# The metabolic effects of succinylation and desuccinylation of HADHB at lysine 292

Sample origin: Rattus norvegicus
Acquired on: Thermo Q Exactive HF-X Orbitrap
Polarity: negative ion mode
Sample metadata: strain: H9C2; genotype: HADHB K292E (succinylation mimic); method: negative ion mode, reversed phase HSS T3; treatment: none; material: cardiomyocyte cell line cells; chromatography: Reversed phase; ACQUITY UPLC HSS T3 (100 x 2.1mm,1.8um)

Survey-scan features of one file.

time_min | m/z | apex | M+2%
0.23 | 108.0193 | 4.6e5 | -
0.25 | 96.9757 | 4.3e5 | -
0.26 | 88.0393 | 4.7e6 | -
0.30 | 97.0394 | 1.1e6 | -
0.30 | 89.9948 | 1.0e6 | -
0.30 | 92.0105 | 6.8e5 | -
0.30 | 115.0501 | 5.4e5 | -
0.30 | 82.0286 | 4.5e5 | -
0.31 | 86.0235 | 1.3e6 | -
0.31 | 91.0026 | 4.9e5 | -
0.38 | 92.0242 | 9.2e5 | -
0.39 | 85.0031 | 1.2e6 | -
0.40 | 136.0506 | 6.2e5 | -
0.40 | 157.0607 | 4.3e5 | -
0.41 | 75.0077 | 1.5e6 | -
0.41 | 132.0292 | 8.6e5 | -
0.41 | 90.0186 | 5.6e5 | -
0.41 | 91.0285 | 4.3e5 | -
0.50 | 113.0343 | 1.9e6 | -
0.50 | 106.0397 | 1.3e6 | -
0.50 | 84.0079 | 1.2e6 | -
0.50 | 96.0081 | 1.1e6 | -
0.50 | 107.0238 | 6.8e5 | -
0.50 | 155.0454 | 6.6e5 | -
0.50 | 129.0295 | 4.6e5 | -
0.50 | 123.0188 | 4.3e5 | -
0.53 | 88.0030 | 9.4e5 | -
0.58 | 176.9804 | 7.2e5 | -
0.58 | 374.9854 | 5.6e5 | -
0.59 | 146.9649 | 1.0e6 | -
0.60 | 314.9788 | 2.6e6 | -
0.60 | 157.0109 | 1.6e6 | -
0.60 | 283.0268 | 1.5e6 | -
0.61 | 478.9847 | 4.5e6 | -
0.61 | 171.0266 | 3.7e6 | -
0.61 | 280.9781 | 2.9e6 | -
0.61 | 396.9793 | 2.5e6 | -
0.61 | 526.9881 | 2.3e6 | -
0.61 | 447.0348 | 1.8e6 | -
0.61 | 143.9901 | 1.6e6 | -
0.61 | 154.9945 | 1.1e6 | -
0.63 | 772.9971 | 1.5e6 | -
0.64 | 813.0163 | 5.4e6 | -
0.64 | 838.0468 | 4.9e6 | -
0.64 | 127.9950 | 3.6e6 | -
0.64 | 756.0379 | 3.1e6 | -
0.64 | 879.5422 | 2.6e6 | -
0.64 | 373.0091 | 2.5e6 | -
0.64 | 158.9379 | 1.8e6 | -
0.64 | 96.7588 | 1.3e6 | -
0.64 | 76.2573 | 1.3e6 | -
0.64 | 155.0316 | 1.3e6 | -
0.64 | 253.0295 | 9.7e5 | -
0.65 | 962.0468 | 4.5e6 | -
0.65 | 895.0186 | 4.3e6 | -
0.65 | 455.0125 | 2.6e6 | -
0.65 | 79.4484 | 2.5e6 | -
0.65 | 238.9938 | 2.5e6 | -
0.65 | 96.7552 | 2.1e6 | -
0.65 | 701.0196 | 1.6e6 | -
0.65 | 88.5601 | 1.5e6 | -
0.65 | 137.7567 | 1.2e6 | -
0.65 | 391.1055 | 9.4e5 | -
0.66 | 227.1011 | 2.3e6 | -
0.66 | 140.5782 | 1.5e6 | -
0.70 | 195.0508 | 3.4e6 | -
0.71 | 448.7613 | 5.6e6 | -
0.71 | 474.7375 | 4.0e6 | -
0.71 | 356.7767 | 2.5e6 | -
0.73 | 428.7038 | 5.2e6 | -
0.73 | 427.7061 | 4.3e6 | -
0.73 | 392.7549 | 4.2e6 | -
0.73 | 369.7482 | 4.0e6 | -
0.73 | 398.7277 | 3.7e6 | -
0.73 | 370.7496 | 3.1e6 | -
0.73 | 718.5059 | 2.9e6 | -
0.73 | 517.6401 | 2.6e6 | -
0.73 | 818.4567 | 2.4e6 | -
0.73 | 154.0611 | 2.1e6 | -
0.73 | 400.7223 | 2.0e6 | -
0.73 | 189.9881 | 1.8e6 | -
0.74 | 156.8770 | 5.2e6 | -
0.74 | 618.5489 | 4.6e6 | -
0.74 | 448.6687 | 4.4e6 | -
0.74 | 580.5542 | 4.3e6 | -
0.74 | 523.6312 | 4.3e6 | -
0.74 | 812.3954 | 4.2e6 | -
0.74 | 556.5960 | 4.2e6 | -
0.74 | 644.5698 | 4.1e6 | -
0.74 | 402.7362 | 4.1e6 | -
0.74 | 493.6515 | 4.1e6 | -
0.74 | 620.5446 | 4.0e6 | -
0.74 | 582.6386 | 3.9e6 | -
0.74 | 513.6491 | 3.8e6 | -
0.74 | 112.8951 | 3.6e6 | -
0.74 | 552.6070 | 3.5e6 | -
0.74 | 790.4288 | 3.2e6 | -
0.74 | 600.6023 | 3.1e6 | -
0.74 | 660.5490 | 3.0e6 | -
0.74 | 399.7259 | 2.9e6 | -
0.74 | 546.6245 | 2.8e6 | -
0.74 | 366.7778 | 2.6e6 | -
0.74 | 495.6521 | 2.6e6 | -
0.74 | 553.6054 | 2.5e6 | -
0.74 | 820.4588 | 2.3e6 | -
0.74 | 354.7988 | 2.2e6 | -
0.74 | 661.5434 | 2.1e6 | -
0.74 | 227.9827 | 2.0e6 | -
0.74 | 348.7716 | 2.0e6 | -
0.74 | 531.6158 | 1.8e6 | -
0.74 | 297.8815 | 1.5e6 | -
0.74 | 474.6906 | 1.3e6 | -
0.74 | 241.9207 | 1.2e6 | -
0.75 | 458.6520 | 5.8e6 | -
0.75 | 426.7099 | 5.7e6 | -
0.75 | 404.7342 | 5.7e6 | -
0.75 | 516.6046 | 5.5e6 | -
0.75 | 166.8596 | 5.4e6 | -
0.75 | 462.6427 | 5.4e6 | -
0.75 | 522.6378 | 5.2e6 | -
0.75 | 543.6256 | 5.2e6 | -
0.75 | 274.7924 | 5.1e6 | -
0.75 | 602.5885 | 5.1e6 | -
0.75 | 518.6026 | 5.0e6 | -
0.75 | 397.7296 | 4.9e6 | -
0.75 | 288.8161 | 4.9e6 | -
0.75 | 332.7494 | 4.4e6 | -
0.75 | 346.7278 | 4.3e6 | -
0.75 | 390.7077 | 4.2e6 | -
0.75 | 566.5820 | 3.6e6 | -
0.75 | 573.6033 | 3.6e6 | -
0.75 | 406.7293 | 3.4e6 | -
0.75 | 498.6399 | 3.2e6 | -
0.75 | 286.8190 | 3.2e6 | -
0.75 | 808.3952 | 3.0e6 | -
0.75 | 398.6951 | 3.0e6 | -
0.75 | 367.7508 | 3.0e6 | -
0.75 | 407.7135 | 2.9e6 | -
0.75 | 412.9629 | 2.6e6 | -
0.75 | 564.6253 | 2.6e6 | -
0.75 | 551.6112 | 2.6e6 | -
0.75 | 516.6427 | 2.5e6 | -
0.75 | 366.7566 | 2.5e6 | -
0.75 | 455.6884 | 2.5e6 | -
0.75 | 355.0055 | 2.5e6 | -
0.75 | 300.7482 | 2.4e6 | -
0.75 | 405.7162 | 2.4e6 | -
0.75 | 483.6711 | 2.3e6 | -
0.75 | 508.6248 | 2.2e6 | -
0.75 | 464.6410 | 2.2e6 | -
0.75 | 410.9657 | 2.2e6 | -
0.75 | 170.8541 | 2.2e6 | -
0.75 | 470.9240 | 2.1e6 | -
0.75 | 550.6112 | 2.0e6 | -
0.75 | 228.8606 | 1.8e6 | -
0.75 | 488.6645 | 1.7e6 | -
0.75 | 355.8417 | 1.6e6 | -
0.75 | 239.9244 | 1.5e6 | -
0.75 | 437.7175 | 1.4e6 | -
0.75 | 205.0161 | 1.4e6 | -
0.75 | 172.8986 | 1.4e6 | -
0.76 | 446.7166 | 5.6e6 | -
0.76 | 344.7784 | 3.7e6 | -
0.76 | 542.6334 | 3.3e6 | -
0.76 | 520.6049 | 3.1e6 | -
0.76 | 520.6496 | 2.7e6 | -
0.76 | 604.5882 | 2.4e6 | -
0.76 | 174.0873 | 2.4e6 | -
0.76 | 456.6539 | 2.4e6 | -
0.76 | 168.0270 | 2.2e6 | -
0.76 | 357.8385 | 2.1e6 | -
0.76 | 93.1620 | 1.3e6 | -
0.77 | 225.9853 | 5.5e6 | -
0.77 | 448.7135 | 4.2e6 | -
0.77 | 206.0011 | 3.8e6 | -
0.77 | 588.6176 | 2.7e6 | -
0.79 | 199.0364 | 4.7e6 | -
0.79 | 386.0147 | 3.8e6 | -
0.79 | 134.0464 | 3.7e6 | -
0.79 | 180.0659 | 3.0e6 | -
0.79 | 229.0481 | 2.7e6 | -
0.79 | 279.0390 | 2.4e6 | -
0.79 | 283.9441 | 2.4e6 | -
0.79 | 341.9029 | 2.0e6 | -
0.79 | 285.9421 | 1.8e6 | -
0.79 | 522.6833 | 1.7e6 | -
0.79 | 115.0026 | 1.5e6 | -
0.80 | 466.7206 | 5.3e6 | -
0.80 | 296.8211 | 4.6e6 | -
0.80 | 151.0616 | 3.9e6 | -
0.80 | 414.7344 | 3.1e6 | -
0.80 | 250.8602 | 2.7e6 | -
0.80 | 174.0292 | 2.6e6 | -
0.80 | 368.7757 | 2.3e6 | -
0.80 | 310.7975 | 2.2e6 | -
0.80 | 187.9898 | 2.0e6 | -
0.80 | 298.9306 | 1.6e6 | -
0.80 | 343.8995 | 1.6e6 | -
0.80 | 409.7164 | 1.1e6 | -
0.81 | 308.8180 | 5.0e6 | -
